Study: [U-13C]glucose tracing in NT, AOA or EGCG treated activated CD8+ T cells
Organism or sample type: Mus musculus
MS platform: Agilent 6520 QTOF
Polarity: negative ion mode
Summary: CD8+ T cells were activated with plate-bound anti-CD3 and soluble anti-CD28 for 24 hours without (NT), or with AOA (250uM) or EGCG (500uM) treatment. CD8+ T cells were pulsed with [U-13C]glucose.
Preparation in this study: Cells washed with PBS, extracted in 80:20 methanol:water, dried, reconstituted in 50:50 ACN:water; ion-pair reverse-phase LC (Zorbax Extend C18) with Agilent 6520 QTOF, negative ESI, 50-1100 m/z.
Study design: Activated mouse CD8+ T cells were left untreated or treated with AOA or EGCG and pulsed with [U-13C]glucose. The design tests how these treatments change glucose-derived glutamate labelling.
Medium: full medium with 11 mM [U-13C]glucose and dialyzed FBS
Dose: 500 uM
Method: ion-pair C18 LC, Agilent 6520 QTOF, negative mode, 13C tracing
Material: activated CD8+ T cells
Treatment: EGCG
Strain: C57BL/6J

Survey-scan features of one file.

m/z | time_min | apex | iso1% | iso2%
369.005 | 3.32 | 2.6e3 | - | -
489.008 | 3.32 | 1.4e3 | - | -
497.013 | 3.32 | 1.3e3 | - | -
257.001 | 3.32 | 2.4e3 | - | -
331.000 | 3.32 | 2.1e3 | - | -
389.005 | 3.32 | 1.8e3 | - | -
365.008 | 3.32 | 1.7e3 | - | -
210.996 | 3.32 | 1.5e3 | - | -
276.996 | 3.33 | 4.2e3 | - | -
309.000 | 3.33 | 4.1e3 | - | -
268.999 | 3.33 | 3.0e3 | - | -
401.009 | 3.33 | 2.3e3 | - | -
161.039 | 3.33 | 1.5e3 | - | -
580.990 | 3.33 | 1.1e3 | - | -
195.810 | 3.33 | 2.0e3 | - | -
343.000 | 3.33 | 1.9e3 | - | -
353.006 | 3.33 | 1.9e3 | - | -
479.015 | 3.33 | 1.4e3 | - | -
493.009 | 3.33 | 1.2e3 | - | -
341.004 | 3.34 | 3.2e3 | - | -
292.999 | 3.34 | 1.6e3 | - | -
429.012 | 3.34 | 1.4e3 | - | -
218.996 | 3.34 | 3.0e3 | - | -
283.007 | 3.34 | 2.1e3 | - | -
415.010 | 3.34 | 2.0e3 | - | -
313.006 | 3.34 | 1.9e3 | - | -
449.009 | 3.34 | 1.7e3 | - | -
142.996 | 3.34 | 1.4e3 | - | -
491.016 | 3.34 | 1.4e3 | - | -
523.014 | 3.34 | 1.3e3 | - | -
200.999 | 3.34 | 1.3e3 | - | -
325.000 | 3.34 | 2.7e3 | - | -
419.011 | 3.34 | 2.1e3 | - | -
315.007 | 3.34 | 1.9e3 | - | -
241.006 | 3.35 | 4.0e3 | - | -
345.006 | 3.35 | 1.9e3 | - | -
421.010 | 3.35 | 1.9e3 | - | -
377.004 | 3.35 | 1.9e3 | - | -
425.004 | 3.35 | 1.6e3 | - | -
215.004 | 3.35 | 1.4e3 | - | -
505.010 | 3.35 | 1.4e3 | - | -
515.013 | 3.35 | 1.3e3 | - | -
565.018 | 3.35 | 1.2e3 | - | -
180.991 | 3.35 | 2.9e3 | - | -
256.999 | 3.35 | 2.1e3 | - | -
255.011 | 3.35 | 2.0e3 | - | -
161.043 | 3.35 | 1.6e3 | - | -
223.009 | 3.36 | 2.2e3 | - | -
481.007 | 3.36 | 1.6e3 | - | -
491.008 | 3.36 | 1.5e3 | - | -
140.995 | 3.36 | 1.3e3 | - | -
209.003 | 3.36 | 4.4e3 | - | -
455.010 | 3.36 | 2.1e3 | - | -
403.010 | 3.36 | 1.7e3 | - | -
441.004 | 3.36 | 1.7e3 | - | -
151.003 | 3.36 | 1.4e3 | - | -
525.013 | 3.36 | 1.2e3 | - | -
278.996 | 3.36 | 1.8e3 | - | -
307.108 | 3.36 | 1.6e3 | - | -
151.000 | 3.36 | 1.5e3 | - | -
249.974 | 3.36 | 1.1e3 | - | -
339.004 | 3.37 | 2.6e3 | - | -
333.009 | 3.37 | 2.3e3 | - | -
535.014 | 3.37 | 1.2e3 | - | -
301.004 | 3.37 | 2.5e3 | - | -
247.001 | 3.37 | 2.3e3 | - | -
473.008 | 3.37 | 1.8e3 | - | -
347.000 | 3.37 | 1.8e3 | - | -
501.019 | 3.37 | 1.5e3 | - | -
475.012 | 3.37 | 1.4e3 | - | -
493.019 | 3.37 | 1.2e3 | 32 | -
321.007 | 3.38 | 2.2e3 | - | -
263.001 | 3.38 | 2.1e3 | - | -
134.893 | 3.38 | 2.0e3 | - | -
323.008 | 3.38 | 3.2e3 | - | -
327.002 | 3.38 | 2.5e3 | - | -
299.008 | 3.38 | 2.3e3 | - | -
159.045 | 3.38 | 2.0e3 | - | -
511.018 | 3.38 | 1.1e3 | - | -
429.011 | 3.39 | 1.6e3 | - | -
483.011 | 3.39 | 1.6e3 | - | -
515.018 | 3.39 | 1.2e3 | - | -
229.001 | 3.39 | 1.9e3 | - | -
407.006 | 3.39 | 1.8e3 | - | -
237.002 | 3.39 | 1.7e3 | - | -
273.012 | 3.39 | 2.9e3 | - | -
225.000 | 3.39 | 2.4e3 | - | -
295.004 | 3.39 | 2.4e3 | - | -
437.011 | 3.39 | 2.2e3 | - | -
255.007 | 3.39 | 1.9e3 | - | -
134.052 | 3.39 | 1.5e3 | - | -
527.016 | 3.39 | 1.5e3 | - | -
213.002 | 3.40 | 2.9e3 | - | -
287.004 | 3.40 | 2.5e3 | - | -
192.995 | 3.40 | 2.3e3 | - | -
335.003 | 3.40 | 2.3e3 | - | -
257.002 | 3.40 | 2.2e3 | - | -
191.009 | 3.40 | 2.0e3 | - | -
433.008 | 3.40 | 1.9e3 | - | -
425.008 | 3.40 | 1.8e3 | - | -
531.001 | 3.40 | 1.5e3 | - | -
475.017 | 3.40 | 1.3e3 | 31 | -
387.011 | 3.40 | 2.2e3 | - | -
371.006 | 3.40 | 2.0e3 | - | -
453.009 | 3.40 | 1.7e3 | - | -
477.018 | 3.40 | 1.5e3 | - | -
210.993 | 3.40 | 1.3e3 | - | -
595.014 | 3.40 | 1.1e3 | - | -
219.000 | 3.41 | 2.4e3 | - | -
274.998 | 3.41 | 2.3e3 | - | -
159.006 | 3.41 | 2.1e3 | - | -
220.997 | 3.41 | 2.0e3 | - | -
186.997 | 3.41 | 1.5e3 | - | -
525.021 | 3.41 | 1.2e3 | - | -
469.014 | 3.41 | 1.7e3 | - | -
529.017 | 3.41 | 1.3e3 | - | -
539.016 | 3.41 | 1.1e3 | - | -
363.007 | 3.41 | 2.3e3 | - | -
220.997 | 3.41 | 2.1e3 | - | -
217.017 | 3.41 | 1.7e3 | - | -
411.013 | 3.41 | 1.6e3 | - | -
471.009 | 3.41 | 1.5e3 | 25 | -
247.057 | 3.41 | 1.5e3 | - | -
305.009 | 3.42 | 2.5e3 | 23 | -
375.002 | 3.42 | 2.3e3 | - | -
353.007 | 3.42 | 1.9e3 | - | -
293.000 | 3.42 | 1.6e3 | - | -
457.010 | 3.42 | 1.5e3 | - | -
271.007 | 3.42 | 1.5e3 | - | -
187.043 | 3.42 | 1.3e3 | - | -
479.018 | 3.42 | 1.2e3 | - | -
379.005 | 3.42 | 2.1e3 | - | -
481.004 | 3.42 | 1.6e3 | - | -
459.010 | 3.42 | 1.5e3 | - | -
168.994 | 3.43 | 2.4e3 | - | -
377.007 | 3.43 | 2.1e3 | - | -
441.010 | 3.43 | 1.8e3 | - | -
371.012 | 3.43 | 1.8e3 | - | -
211.001 | 3.43 | 1.6e3 | - | -
228.997 | 3.43 | 1.9e3 | - | -
205.017 | 3.43 | 1.7e3 | - | -
451.012 | 3.43 | 1.8e3 | - | -
139.002 | 3.43 | 1.6e3 | - | -
563.012 | 3.43 | 1.2e3 | - | -
533.016 | 3.44 | 1.4e3 | - | -
503.013 | 3.44 | 1.2e3 | - | -
279.051 | 3.44 | 3.1e3 | - | -
264.999 | 3.44 | 2.5e3 | - | -
161.044 | 3.44 | 2.1e3 | - | -
255.009 | 3.44 | 1.8e3 | - | -
227.965 | 3.44 | 1.8e3 | - | -
241.006 | 3.45 | 3.5e3 | - | -
218.996 | 3.45 | 2.8e3 | - | -
485.012 | 3.45 | 1.7e3 | - | -
471.008 | 3.45 | 1.6e3 | - | -
164.012 | 3.45 | 1.4e3 | - | -
296.994 | 3.45 | 2.9e3 | - | -
363.012 | 3.45 | 2.0e3 | - | -
385.007 | 3.45 | 2.0e3 | - | -
175.013 | 3.45 | 1.5e3 | - | -
293.005 | 3.45 | 1.3e3 | - | -
335.003 | 3.45 | 2.4e3 | - | -
395.009 | 3.45 | 2.1e3 | - | -
313.009 | 3.45 | 2.1e3 | - | -
481.011 | 3.45 | 2.0e3 | - | -
134.052 | 3.45 | 1.5e3 | - | -
165.007 | 3.45 | 1.5e3 | - | -
555.013 | 3.45 | 1.1e3 | - | -
361.005 | 3.46 | 2.5e3 | 19 | -
299.009 | 3.46 | 2.4e3 | - | -
401.012 | 3.46 | 2.2e3 | - | -
463.014 | 3.46 | 2.1e3 | 20 | -
237.001 | 3.46 | 1.9e3 | - | -
551.014 | 3.46 | 1.3e3 | - | -
559.015 | 3.46 | 1.2e3 | - | -
171.038 | 3.46 | 1.2e3 | - | -
199.013 | 3.46 | 1.1e3 | - | -
373.005 | 3.46 | 3.0e3 | - | -
269.000 | 3.46 | 2.8e3 | - | -
287.007 | 3.46 | 2.2e3 | - | -
295.011 | 3.46 | 2.1e3 | - | -
419.013 | 3.46 | 2.1e3 | 20 | -
449.010 | 3.46 | 2.0e3 | - | -
263.007 | 3.46 | 1.9e3 | - | -
311.006 | 3.46 | 1.7e3 | - | -
140.993 | 3.46 | 1.2e3 | - | -
144.923 | 3.47 | 4.4e3 | - | -
101.020 | 3.47 | 3.0e3 | - | -
301.005 | 3.47 | 2.5e3 | - | -
337.009 | 3.47 | 2.4e3 | - | -
115.920 | 3.47 | 2.3e3 | - | -
303.006 | 3.47 | 2.0e3 | - | -
495.018 | 3.47 | 1.6e3 | - | -
88.009 | 3.47 | 1.3e3 | - | -
173.023 | 3.47 | 1.1e3 | - | -
162.995 | 3.47 | 4.2e3 | - | -
355.009 | 3.47 | 2.8e3 | 17 | -
305.006 | 3.47 | 2.3e3 | - | -
433.011 | 3.47 | 2.1e3 | - | -
283.006 | 3.47 | 2.0e3 | - | -
347.007 | 3.47 | 1.9e3 | - | -
519.014 | 3.47 | 1.4e3 | - | -
319.003 | 3.47 | 2.8e3 | - | -
431.009 | 3.47 | 2.4e3 | - | -
315.007 | 3.47 | 2.0e3 | - | -
409.009 | 3.47 | 1.9e3 | - | -
459.016 | 3.47 | 1.7e3 | - | -
89.005 | 3.48 | 4.2e3 | - | -
253.000 | 3.48 | 2.3e3 | - | -
481.008 | 3.48 | 1.8e3 | - | -
475.014 | 3.48 | 1.6e3 | - | -
135.006 | 3.48 | 1.4e3 | - | -
247.001 | 3.48 | 2.2e3 | - | -
415.013 | 3.48 | 1.9e3 | - | -
175.017 | 3.48 | 1.8e3 | - | -
487.015 | 3.48 | 1.7e3 | - | -
189.036 | 3.48 | 1.7e3 | - | -
242.999 | 3.48 | 1.6e3 | - | -
275.089 | 3.48 | 1.5e3 | - | -
150.999 | 3.48 | 1.4e3 | - | -
134.962 | 3.48 | 1.4e3 | - | -
103.030 | 3.48 | 1.3e3 | - | -
160.058 | 3.48 | 1.2e3 | - | -
235.001 | 3.49 | 2.9e3 | - | -
135.971 | 3.49 | 2.7e3 | - | -
499.012 | 3.49 | 1.5e3 | - | -
527.022 | 3.49 | 1.5e3 | - | -
173.020 | 3.49 | 1.5e3 | - | -
517.011 | 3.49 | 1.3e3 | - | -
533.021 | 3.49 | 1.2e3 | - | -
118.992 | 3.49 | 3.7e3 | - | -
363.016 | 3.49 | 2.5e3 | 17 | 77
357.002 | 3.49 | 2.5e3 | - | -
379.010 | 3.49 | 1.8e3 | - | -
505.015 | 3.49 | 1.7e3 | - | -
479.013 | 3.49 | 1.5e3 | - | -
509.017 | 3.49 | 1.4e3 | - | -
135.009 | 3.49 | 1.2e3 | - | -
142.997 | 3.49 | 1.2e3 | - | -
351.007 | 3.49 | 2.9e3 | - | -
223.001 | 3.49 | 2.3e3 | - | -
363.012 | 3.49 | 2.2e3 | 20 | 88
389.008 | 3.49 | 1.9e3 | - | -
445.013 | 3.49 | 1.9e3 | - | -
210.999 | 3.49 | 1.5e3 | - | -
153.005 | 3.49 | 1.4e3 | - | -
233.023 | 3.49 | 1.3e3 | - | -
144.040 | 3.49 | 1.1e3 | - | -
391.004 | 3.50 | 2.5e3 | 23 | -
327.003 | 3.50 | 2.2e3 | - | -
274.998 | 3.50 | 2.1e3 | - | -
353.003 | 3.50 | 2.0e3 | - | -
465.014 | 3.50 | 1.8e3 | - | -
247.058 | 3.50 | 1.6e3 | - | -
511.017 | 3.50 | 1.4e3 | - | -
197.005 | 3.50 | 1.4e3 | - | -
281.007 | 3.50 | 2.3e3 | - | -
423.008 | 3.50 | 2.1e3 | - | -
188.991 | 3.50 | 2.1e3 | - | -
229.000 | 3.50 | 2.0e3 | - | -
242.994 | 3.50 | 1.5e3 | - | -
261.027 | 3.50 | 1.5e3 | - | -
244.994 | 3.51 | 3.7e3 | - | -
323.010 | 3.51 | 2.6e3 | - | -
483.017 | 3.51 | 1.9e3 | - | -
278.997 | 3.51 | 1.8e3 | - | -
477.018 | 3.51 | 1.6e3 | - | -
261.034 | 3.51 | 1.6e3 | - | -
234.061 | 3.51 | 1.1e3 | - | -
180.993 | 3.51 | 2.4e3 | - | -
443.010 | 3.51 | 1.8e3 | - | -
187.045 | 3.51 | 1.7e3 | - | -
453.011 | 3.51 | 1.5e3 | - | -
580.997 | 3.51 | 1.3e3 | - | -
231.061 | 3.51 | 1.1e3 | - | -
541.021 | 3.51 | 1.1e3 | - | -
411.011 | 3.52 | 1.9e3 | - | -
191.010 | 3.52 | 1.6e3 | - | -
561.019 | 3.52 | 1.3e3 | - | -
265.147 | 3.52 | 1.3e3 | - | -
333.008 | 3.52 | 2.4e3 | - | -
295.016 | 3.52 | 2.4e3 | - | -
223.004 | 3.52 | 2.2e3 | - | -
315.011 | 3.52 | 1.9e3 | - | -
393.010 | 3.52 | 1.8e3 | - | -
397.010 | 3.52 | 1.8e3 | - | -
491.014 | 3.52 | 1.6e3 | - | -
513.016 | 3.52 | 1.6e3 | - | -
146.017 | 3.52 | 1.3e3 | - | -
199.014 | 3.52 | 1.3e3 | - | -
405.007 | 3.52 | 2.2e3 | - | -
413.013 | 3.52 | 2.1e3 | - | -
255.009 | 3.52 | 2.0e3 | - | -
421.015 | 3.52 | 1.7e3 | - | -
429.014 | 3.52 | 1.6e3 | - | -
207.003 | 3.52 | 1.4e3 | - | -
527.026 | 3.52 | 1.4e3 | - | -
323.009 | 3.53 | 2.8e3 | - | -
437.014 | 3.53 | 2.3e3 | - | -
257.002 | 3.53 | 2.1e3 | - | -
377.010 | 3.53 | 1.8e3 | - | -
287.003 | 3.53 | 2.5e3 | - | -
325.002 | 3.53 | 2.1e3 | - | -
192.997 | 3.53 | 2.0e3 | - | -
103.003 | 3.53 | 1.9e3 | - | -
427.018 | 3.53 | 1.8e3 | - | -
407.006 | 3.53 | 1.6e3 | - | -
131.034 | 3.53 | 1.6e3 | - | -
497.019 | 3.53 | 1.4e3 | - | -
399.005 | 3.54 | 2.3e3 | - | -
263.001 | 3.54 | 2.2e3 | - | -
251.002 | 3.54 | 2.0e3 | - | -
271.006 | 3.54 | 1.8e3 | - | -
559.024 | 3.54 | 1.2e3 | - | -
170.996 | 3.54 | 2.5e3 | - | -
425.012 | 3.54 | 1.6e3 | - | -
170.992 | 3.54 | 2.6e3 | - | -
172.041 | 3.54 | 2.4e3 | - | -
331.008 | 3.54 | 2.3e3 | - | -
308.114 | 3.54 | 2.1e3 | - | -
371.006 | 3.54 | 2.0e3 | - | -
469.015 | 3.54 | 2.0e3 | - | -
441.010 | 3.54 | 1.8e3 | - | -
507.018 | 3.54 | 1.3e3 | - | -
475.018 | 3.54 | 1.2e3 | - | -
265.000 | 3.55 | 2.0e3 | - | -
321.011 | 3.55 | 1.7e3 | - | -
451.018 | 3.55 | 1.6e3 | - | -
471.013 | 3.55 | 1.5e3 | - | -
485.011 | 3.55 | 1.5e3 | - | -
499.016 | 3.55 | 1.4e3 | - | -
489.015 | 3.55 | 1.4e3 | - | -
491.020 | 3.55 | 1.3e3 | - | -
319.007 | 3.55 | 2.5e3 | - | -
281.095 | 3.55 | 2.2e3 | - | -
353.006 | 3.55 | 1.9e3 | - | -
231.009 | 3.55 | 1.8e3 | - | -
379.006 | 3.55 | 1.8e3 | 24 | -
151.001 | 3.55 | 1.1e3 | - | -
383.011 | 3.56 | 2.2e3 | - | -
219.000 | 3.56 | 2.0e3 | - | -
219.104 | 3.56 | 2.0e3 | - | -
433.014 | 3.56 | 2.0e3 | 24 | -
345.010 | 3.56 | 1.8e3 | - | -
515.019 | 3.56 | 1.5e3 | - | -
399.009 | 3.56 | 2.5e3 | - | -
319.004 | 3.56 | 2.4e3 | - | -
449.010 | 3.56 | 1.9e3 | - | -
134.964 | 3.56 | 1.1e3 | - | -
547.018 | 3.56 | 1.1e3 | - | -
332.098 | 3.56 | 1.1e3 | - | -
217.017 | 3.56 | 2.5e3 | - | -
213.005 | 3.56 | 2.1e3 | - | -
407.010 | 3.56 | 1.5e3 | - | -
260.039 | 3.56 | 1.1e3 | - | -
357.005 | 3.57 | 2.2e3 | - | -
479.018 | 3.57 | 1.3e3 | - | -
417.009 | 3.57 | 2.1e3 | - | -
375.007 | 3.57 | 2.0e3 | - | -
133.008 | 3.57 | 1.8e3 | - | -
475.012 | 3.57 | 1.6e3 | - | -
211.002 | 3.57 | 1.4e3 | - | -
217.020 | 3.58 | 2.7e3 | - | -
281.097 | 3.58 | 2.6e3 | - | -
273.009 | 3.58 | 2.4e3 | - | -
180.998 | 3.58 | 1.7e3 | - | -
263.010 | 3.58 | 1.6e3 | - | -
483.017 | 3.58 | 1.5e3 | - | -
332.095 | 3.58 | 1.3e3 | - | -
537.016 | 3.58 | 1.3e3 | - | -
551.021 | 3.58 | 1.2e3 | - | -
555.017 | 3.58 | 1.2e3 | - | -
445.016 | 3.58 | 1.8e3 | - | -
491.016 | 3.58 | 1.5e3 | - | -
377.015 | 3.58 | 1.4e3 | - | -
379.011 | 3.58 | 1.8e3 | - | -
313.012 | 3.58 | 1.8e3 | - | -
231.012 | 3.58 | 1.7e3 | - | -
220.999 | 3.58 | 1.7e3 | - | -
525.017 | 3.58 | 1.4e3 | - | -
523.014 | 3.58 | 1.3e3 | - | -
227.965 | 3.58 | 1.2e3 | - | -
237.002 | 3.59 | 2.4e3 | - | -
401.010 | 3.59 | 2.0e3 | - | -
517.016 | 3.59 | 1.3e3 | - | -
461.013 | 3.59 | 1.5e3 | - | -
153.002 | 3.60 | 2.3e3 | - | -
305.012 | 3.60 | 1.9e3 | - | -
315.005 | 3.60 | 1.8e3 | - | -
303.012 | 3.60 | 1.7e3 | - | -
427.018 | 3.60 | 1.5e3 | - | -
467.008 | 3.60 | 1.4e3 | - | -
519.018 | 3.60 | 1.4e3 | - | -
159.028 | 3.60 | 1.3e3 | - | -
233.021 | 3.60 | 1.2e3 | - | -
507.010 | 3.60 | 1.2e3 | - | -
535.018 | 3.60 | 1.2e3 | - | -
325.001 | 3.60 | 2.0e3 | - | -
227.969 | 3.60 | 1.3e3 | - | -
160.060 | 3.60 | 1.1e3 | - | -
